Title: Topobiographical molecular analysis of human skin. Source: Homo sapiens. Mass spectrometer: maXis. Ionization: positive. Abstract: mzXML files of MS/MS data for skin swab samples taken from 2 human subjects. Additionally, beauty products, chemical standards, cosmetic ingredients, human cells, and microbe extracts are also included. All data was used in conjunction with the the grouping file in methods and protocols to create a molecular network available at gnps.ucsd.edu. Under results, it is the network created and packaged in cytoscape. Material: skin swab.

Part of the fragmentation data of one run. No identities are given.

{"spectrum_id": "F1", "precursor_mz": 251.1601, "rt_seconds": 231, "mz_array": [116.065,127.116,146.106,156.112,157.100,172.071,177.064,194.098,195.101,213.094,233.155,234.112,236.213,251.160], "intensity_array": [430,492,451,451,533,574,655,471,492,471,1045,451,492,9999]}

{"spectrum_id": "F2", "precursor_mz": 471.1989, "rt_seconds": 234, "mz_array": [105.067,109.061,119.045,129.071,147.044,175.074,233.078,235.076,259.103,261.110,262.114,277.118,309.148,310.152], "intensity_array": [736,560,589,545,648,663,942,1178,604,3652,795,825,9999,1855]}

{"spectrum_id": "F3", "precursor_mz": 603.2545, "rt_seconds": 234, "mz_array": [185.100,255.063,261.107,261.142,281.842,365.135,365.187,366.136,367.145,387.144,413.714,493.142,511.307,584.203], "intensity_array": [337,316,1415,305,305,9999,348,1709,707,598,327,316,316,316]}

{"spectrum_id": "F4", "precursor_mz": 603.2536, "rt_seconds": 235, "mz_array": [105.070,195.098,227.126,243.095,261.110,267.130,269.151,365.135,366.134,367.163,380.179,387.139,424.278,565.333], "intensity_array": [1864,1229,1271,1186,2119,1229,1186,9999,2668,1483,1229,3305,1271,1356]}

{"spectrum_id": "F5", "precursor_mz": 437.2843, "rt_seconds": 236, "mz_array": [139.076,143.115,145.103,147.027,208.097,278.136,279.122,279.159,287.160,299.173,417.241,435.232,435.268,437.283], "intensity_array": [591,657,525,591,569,569,569,569,591,569,547,1291,1794,9999]}

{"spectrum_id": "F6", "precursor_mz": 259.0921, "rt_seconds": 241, "mz_array": [105.032,106.037,131.105,141.096,153.126,163.073,164.079,164.999,171.026,185.082,223.081,227.093,257.129,259.091], "intensity_array": [1074,1343,839,839,806,2851,9999,872,806,1074,872,839,939,8490]}

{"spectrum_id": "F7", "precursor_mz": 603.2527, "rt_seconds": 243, "mz_array": [119.081,164.077,261.108,262.122,363.216,365.135,365.185,366.140,367.106,367.202,385.113,389.897,561.115,595.594], "intensity_array": [337,314,2189,349,326,9999,722,2153,512,605,361,326,361,326]}

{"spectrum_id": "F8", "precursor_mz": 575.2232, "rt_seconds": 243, "mz_array": [196.992,197.012,215.021,261.109,262.110,297.103,335.184,337.103,338.109,338.199,338.232,339.045,444.703,561.344], "intensity_array": [477,512,707,5532,848,477,583,9999,2473,601,548,512,530,654]}

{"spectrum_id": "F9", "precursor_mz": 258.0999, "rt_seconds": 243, "mz_array": [105.033,106.035,117.090,163.075,164.078,197.011,239.128,240.130,241.131,258.100], "intensity_array": [2189,213,1401,9999,1410,204,7978,1496,206,1721]}

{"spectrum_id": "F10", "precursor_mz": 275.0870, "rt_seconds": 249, "mz_array": [119.086,121.099,135.118,137.093,145.101,147.113,161.129,163.109,231.205,240.165,241.190,259.164,259.208,275.087], "intensity_array": [1064,1197,1064,1170,1197,1622,1489,958,1543,1383,1329,851,1595,9999]}

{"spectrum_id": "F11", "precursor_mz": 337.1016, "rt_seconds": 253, "mz_array": [119.083,157.095,191.142,209.108,220.066,222.008,236.112,271.171,301.061,325.663,334.200,334.247,335.177,337.105], "intensity_array": [514,535,535,771,643,535,535,535,557,535,664,600,1242,9999]}

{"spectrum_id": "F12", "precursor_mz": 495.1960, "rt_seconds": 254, "mz_array": [223.191,235.132,238.105,240.150,245.137,259.093,260.096,261.108,262.109,293.150,415.225,475.249,493.276,493.315], "intensity_array": [226,301,251,268,569,9999,1072,2746,235,243,419,268,821,377]}

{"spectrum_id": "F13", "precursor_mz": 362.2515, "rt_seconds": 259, "mz_array": [97.067,102.046,105.033,155.066,163.074,163.115,164.079,207.137,213.110,277.219,291.195,295.222,309.205,345.120], "intensity_array": [330,297,4570,286,9999,452,1300,308,407,418,474,374,539,297]}

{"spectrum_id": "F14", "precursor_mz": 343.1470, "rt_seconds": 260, "mz_array": [105.033,139.107,151.108,155.106,163.075,164.076,177.091,195.135,209.119,249.144,309.206,311.219,325.203,327.120], "intensity_array": [4763,810,810,790,9999,1008,652,870,691,691,1205,632,672,1877]}

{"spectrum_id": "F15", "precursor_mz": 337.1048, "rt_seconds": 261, "mz_array": [93.072,99.079,137.056,161.132,169.087,189.125,221.120,223.138,226.046,245.170,289.054,335.185,335.224,337.103], "intensity_array": [505,488,421,488,724,404,421,454,404,421,438,943,1869,9999]}

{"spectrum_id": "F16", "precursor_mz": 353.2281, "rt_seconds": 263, "mz_array": [123.078,163.076,172.034,176.971,178.063,185.116,193.126,201.163,245.056,251.129,270.167,335.221,351.213,353.230], "intensity_array": [200,129,124,138,134,124,167,129,124,148,153,134,3169,9999]}

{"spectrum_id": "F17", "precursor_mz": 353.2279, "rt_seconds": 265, "mz_array": [171.115,173.131,190.067,195.088,209.122,225.114,251.122,285.107,295.197,318.240,321.219,333.201,351.212,353.230], "intensity_array": [330,318,318,292,292,305,368,318,330,330,445,534,8832,9999]}

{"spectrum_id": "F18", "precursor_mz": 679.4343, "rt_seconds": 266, "mz_array": [95.095,213.141,265.144,277.224,297.178,336.184,337.104,338.103,351.214,353.229,354.222,365.134,366.139,677.388], "intensity_array": [763,1027,763,816,842,763,3315,1316,2868,2842,973,9999,1710,973]}

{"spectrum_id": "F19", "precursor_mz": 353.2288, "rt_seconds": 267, "mz_array": [97.069,107.046,111.076,167.069,174.121,209.127,211.099,215.063,264.145,298.135,317.220,334.203,351.212,353.228], "intensity_array": [274,203,229,247,212,238,212,212,212,265,247,212,2153,9999]}

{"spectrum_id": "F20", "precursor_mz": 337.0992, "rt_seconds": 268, "mz_array": [127.111,147.117,151.092,167.087,181.119,193.083,195.094,198.090,227.135,247.179,252.041,321.176,335.179,335.214], "intensity_array": [3243,3918,3243,3650,5945,3514,3514,3514,3783,3379,3918,4054,9999,9191]}

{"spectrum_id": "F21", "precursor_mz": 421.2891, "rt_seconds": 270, "mz_array": [98.976,113.061,145.060,171.140,185.046,213.097,233.073,259.097,295.223,305.155,400.182,418.269,419.265,421.289], "intensity_array": [1016,1016,1016,1680,976,1055,976,937,1367,937,1016,1328,2148,9999]}

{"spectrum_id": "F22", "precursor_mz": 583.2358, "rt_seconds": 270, "mz_array": [115.055,143.083,244.137,282.156,309.211,325.197,411.722,443.232,466.145,581.228,581.282,581.342,581.359,583.235], "intensity_array": [1229,1610,1144,1144,1737,1440,1186,1526,1144,1313,1356,2416,1907,9999]}

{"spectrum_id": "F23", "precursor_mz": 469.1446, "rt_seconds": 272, "mz_array": [141.091,181.033,239.106,261.110,267.175,309.162,337.094,386.199,422.229,433.261,435.272,466.245,467.258,469.146], "intensity_array": [354,217,209,498,225,209,225,233,225,337,281,659,273,9999]}

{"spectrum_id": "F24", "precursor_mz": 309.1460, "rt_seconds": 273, "mz_array": [133.063,137.057,147.044,161.058,162.066,163.071,193.123,201.090,235.074,255.101,267.101,277.121,291.196,309.144], "intensity_array": [1164,1367,825,1288,2102,881,1514,949,994,1119,1130,847,881,9999]}

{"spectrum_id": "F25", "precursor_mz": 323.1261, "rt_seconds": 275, "mz_array": [128.060,131.047,141.069,145.066,157.062,169.066,175.075,198.067,217.087,229.084,230.089,241.085,281.118,323.126], "intensity_array": [862,878,764,699,845,732,715,959,1528,3967,813,1854,1089,9999]}

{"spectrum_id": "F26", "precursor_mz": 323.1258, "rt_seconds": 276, "mz_array": [115.057,128.061,131.046,137.093,163.033,191.087,211.096,229.086,241.084,261.111,281.118,282.131,305.114,323.126], "intensity_array": [904,785,809,643,785,857,690,3691,2549,666,1166,857,857,9999]}

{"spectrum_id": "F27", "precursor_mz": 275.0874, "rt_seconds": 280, "mz_array": [105.036,108.088,121.097,131.083,163.073,163.977,177.164,204.084,206.117,233.082,236.103,236.152,257.252,275.088], "intensity_array": [596,324,363,337,492,337,324,337,388,363,350,388,402,9999]}

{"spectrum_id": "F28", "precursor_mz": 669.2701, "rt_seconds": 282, "mz_array": [105.064,111.082,165.094,169.099,193.086,239.122,325.201,335.219,337.104,345.111,488.935,593.326,667.359,669.272], "intensity_array": [979,793,741,1666,741,846,741,952,1323,767,846,767,1825,9999]}

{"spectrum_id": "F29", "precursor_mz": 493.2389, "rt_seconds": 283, "mz_array": [125.058,133.102,139.072,199.023,227.123,227.160,235.094,237.192,322.153,334.156,473.208,473.270,491.221,493.240], "intensity_array": [688,688,688,716,945,774,888,745,888,716,716,774,917,9999]}

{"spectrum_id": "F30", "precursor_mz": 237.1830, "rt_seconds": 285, "mz_array": [105.035,113.065,115.077,121.102,127.110,143.106,151.111,155.105,156.107,163.074,164.075,165.040,181.057,237.183], "intensity_array": [4526,590,532,551,1791,787,3247,1083,689,9999,1181,532,532,1004]}

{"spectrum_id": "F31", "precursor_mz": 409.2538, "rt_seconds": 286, "mz_array": [111.084,119.088,133.082,134.104,183.142,209.118,220.145,271.118,293.210,319.216,365.137,407.208,407.237,409.255], "intensity_array": [694,745,668,643,668,668,668,720,668,771,823,900,771,9999]}

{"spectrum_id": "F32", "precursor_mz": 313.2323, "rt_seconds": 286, "mz_array": [105.033,121.099,125.094,149.059,151.113,181.119,183.106,249.223,259.173,277.215,279.193,293.216,295.226,296.231], "intensity_array": [4316,1059,1008,9999,982,930,956,1395,982,3178,904,1576,2636,2351]}

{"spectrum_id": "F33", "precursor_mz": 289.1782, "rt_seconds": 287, "mz_array": [106.090,107.046,121.064,123.115,166.073,217.194,218.879,225.051,245.197,269.053,271.167,273.183,287.283,289.176], "intensity_array": [4629,4258,5000,8146,4444,6849,4629,4629,8146,4444,7405,7405,4444,9999]}

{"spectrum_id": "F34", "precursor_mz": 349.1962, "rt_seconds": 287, "mz_array": [135.048,149.096,181.052,207.094,221.117,223.092,233.155,267.091,287.204,295.223,297.219,331.190,347.183,349.196], "intensity_array": [973,806,772,772,1846,1276,806,806,906,839,1006,1141,2717,9999]}

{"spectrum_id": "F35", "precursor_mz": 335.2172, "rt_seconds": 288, "mz_array": [106.037,141.119,143.096,149.059,149.130,150.060,163.079,166.084,173.974,225.046,237.075,323.128,333.202,335.218], "intensity_array": [544,491,438,1544,421,2106,474,421,474,561,561,474,3369,9999]}

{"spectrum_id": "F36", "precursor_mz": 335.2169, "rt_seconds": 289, "mz_array": [105.038,149.058,150.062,158.111,191.102,228.131,278.216,280.206,317.209,318.221,319.189,333.164,333.204,335.218], "intensity_array": [168,465,800,186,223,168,174,180,211,217,198,261,2091,9999]}

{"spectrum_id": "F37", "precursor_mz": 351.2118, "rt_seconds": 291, "mz_array": [127.109,135.118,141.096,161.143,181.121,207.097,221.110,243.213,278.146,281.115,285.180,317.204,349.199,351.214], "intensity_array": [925,997,854,925,925,854,1423,890,925,1032,890,1423,2099,9999]}

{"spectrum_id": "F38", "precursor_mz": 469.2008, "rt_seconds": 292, "mz_array": [105.069,120.088,141.110,189.122,211.136,261.110,277.212,291.201,295.191,389.206,409.181,410.187,449.302,469.205], "intensity_array": [1286,866,817,842,916,1015,866,916,1089,1163,1163,1361,842,9999]}

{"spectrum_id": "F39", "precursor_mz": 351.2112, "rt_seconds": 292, "mz_array": [105.068,106.061,119.088,121.070,123.124,124.081,135.119,137.130,151.083,173.121,209.159,251.137,349.197,351.213], "intensity_array": [336,336,560,311,311,323,298,323,298,298,298,348,1529,9999]}

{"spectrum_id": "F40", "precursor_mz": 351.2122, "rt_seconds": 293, "mz_array": [127.073,130.083,179.123,211.070,236.125,259.171,275.131,291.197,329.200,331.184,333.215,348.310,349.200,351.214], "intensity_array": [471,471,491,511,530,511,471,746,491,511,550,491,2220,9999]}

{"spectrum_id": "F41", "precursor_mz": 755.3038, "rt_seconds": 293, "mz_array": [144.089,145.110,160.079,195.112,199.111,241.073,253.162,269.161,314.178,425.204,455.199,549.851,614.313,755.308], "intensity_array": [1434,1139,1030,1617,1066,1471,1250,1030,1139,1139,1177,1066,1323,9999]}

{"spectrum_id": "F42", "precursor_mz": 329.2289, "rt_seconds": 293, "mz_array": [99.042,105.033,139.112,149.059,149.132,195.139,234.149,265.217,277.221,293.212,294.217,297.205,311.221,329.230], "intensity_array": [1323,3230,1477,9999,1538,1293,1046,1908,1230,2800,1138,1046,4523,1016]}

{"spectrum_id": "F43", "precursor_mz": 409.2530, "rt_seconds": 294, "mz_array": [151.110,193.088,209.157,223.131,249.142,253.144,355.221,373.273,375.240,375.271,393.270,407.212,407.241,409.255], "intensity_array": [371,371,332,537,422,371,729,358,422,345,831,665,1036,9999]}

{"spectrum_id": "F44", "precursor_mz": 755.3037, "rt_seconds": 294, "mz_array": [115.052,116.061,125.098,135.073,173.100,180.092,195.119,245.154,365.139,395.233,614.284,752.439,753.428,755.309], "intensity_array": [1374,1000,969,875,1000,906,1625,1781,1219,1125,906,1188,1250,9999]}

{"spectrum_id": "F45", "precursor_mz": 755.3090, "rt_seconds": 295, "mz_array": [119.083,140.084,149.096,155.089,157.096,165.089,183.107,195.122,223.108,253.159,325.175,388.735,455.205,755.306], "intensity_array": [1267,937,1240,1240,854,881,854,1791,799,964,1047,826,909,9999]}

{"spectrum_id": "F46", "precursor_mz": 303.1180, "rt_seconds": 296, "mz_array": [113.060,125.095,141.114,167.138,177.053,181.127,185.134,247.069,249.124,256.260,275.078,283.165,295.686,303.119], "intensity_array": [970,1016,623,970,646,577,577,577,646,646,669,577,693,9999]}

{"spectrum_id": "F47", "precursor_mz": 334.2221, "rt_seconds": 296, "mz_array": [105.033,106.038,117.064,129.067,149.060,150.063,171.100,188.079,189.110,199.093,213.126,219.105,227.084,299.182], "intensity_array": [1256,1069,695,962,9999,2968,1417,695,1069,1123,668,829,829,668]}

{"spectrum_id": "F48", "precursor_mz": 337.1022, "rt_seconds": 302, "mz_array": [133.100,159.110,191.143,207.138,207.174,224.077,282.129,283.169,296.134,301.146,303.158,319.230,335.219,337.104], "intensity_array": [267,267,267,434,434,401,267,301,245,323,301,278,1726,9999]}

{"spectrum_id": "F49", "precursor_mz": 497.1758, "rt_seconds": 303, "mz_array": [125.062,152.993,161.062,165.032,209.156,261.106,298.169,337.099,355.657,443.329,463.300,479.268,495.312,497.178], "intensity_array": [285,274,274,295,274,1086,285,348,306,295,359,295,285,9999]}

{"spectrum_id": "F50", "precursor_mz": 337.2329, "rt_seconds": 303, "mz_array": [121.096,123.047,128.063,135.078,167.107,194.161,209.113,237.029,241.139,249.130,274.135,303.249,335.216,337.234], "intensity_array": [486,729,430,430,449,430,542,449,505,430,467,467,3251,9999]}

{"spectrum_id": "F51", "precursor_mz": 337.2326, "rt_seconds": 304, "mz_array": [111.076,119.088,143.110,149.057,187.072,195.100,261.184,278.146,294.129,308.263,319.224,335.181,335.217,337.233], "intensity_array": [282,271,271,260,271,433,282,292,282,347,314,585,9999,1409]}

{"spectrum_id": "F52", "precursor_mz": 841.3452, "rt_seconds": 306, "mz_array": [167.086,181.054,218.109,221.132,279.177,350.707,421.198,422.191,449.251,481.218,482.235,541.243,721.286,841.345], "intensity_array": [1144,994,1054,1265,1054,964,964,1024,1175,1265,1114,1385,994,9999]}

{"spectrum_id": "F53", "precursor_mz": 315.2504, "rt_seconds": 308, "mz_array": [105.033,121.103,125.094,149.058,189.113,261.217,277.213,279.230,280.233,282.277,295.223,296.226,297.238,300.297], "intensity_array": [4170,721,786,9999,983,742,699,3034,2184,699,3471,721,742,742]}

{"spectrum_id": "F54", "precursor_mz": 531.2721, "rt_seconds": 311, "mz_array": [104.060,107.086,119.085,120.089,133.064,135.079,243.104,263.126,281.135,282.146,307.112,398.204,411.182,531.278], "intensity_array": [630,929,9999,1260,1169,1124,540,2505,600,825,914,600,959,1814]}

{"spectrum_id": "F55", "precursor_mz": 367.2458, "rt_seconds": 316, "mz_array": [105.032,169.123,177.126,181.121,211.098,225.105,233.146,249.152,275.197,305.065,347.183,365.135,365.229,367.250], "intensity_array": [296,296,379,746,308,331,308,379,1562,296,319,9999,674,580]}

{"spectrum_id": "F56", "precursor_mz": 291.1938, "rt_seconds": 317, "mz_array": [149.095,150.098,151.112,163.079,175.111,179.108,193.121,209.110,245.188,246.197,247.201,273.183,274.181,291.193], "intensity_array": [2464,1514,1620,1056,1902,1091,4611,1691,2571,1444,1197,2394,1267,9999]}

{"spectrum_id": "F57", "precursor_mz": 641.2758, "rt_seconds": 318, "mz_array": [129.071,193.124,199.148,295.224,315.121,330.264,331.187,332.192,335.220,336.226,471.276,505.282,581.242,641.275], "intensity_array": [1310,1438,1214,1853,1533,1693,2651,1885,4792,1278,1182,1310,1406,9999]}

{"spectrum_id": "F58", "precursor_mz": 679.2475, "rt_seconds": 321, "mz_array": [149.059,245.151,322.157,337.104,338.108,351.180,363.174,364.178,365.135,365.189,365.225,366.137,367.142,677.391], "intensity_array": [255,204,211,4726,655,342,233,218,9999,444,488,1930,335,335]}

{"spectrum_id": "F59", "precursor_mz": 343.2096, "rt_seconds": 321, "mz_array": [105.033,106.037,149.058,150.062,163.075,164.079,191.108,209.116,265.010,267.014,283.025,285.024,293.212,325.203], "intensity_array": [9687,1000,3374,1208,9999,1666,1063,1166,1208,1750,2959,1291,1333,1229]}

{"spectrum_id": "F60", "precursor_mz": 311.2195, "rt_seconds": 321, "mz_array": [105.033,149.059,161.130,173.113,179.108,197.120,247.205,249.218,257.185,275.202,277.215,291.197,293.158,293.210], "intensity_array": [4873,9999,413,460,441,432,404,535,432,2103,563,967,394,1849]}
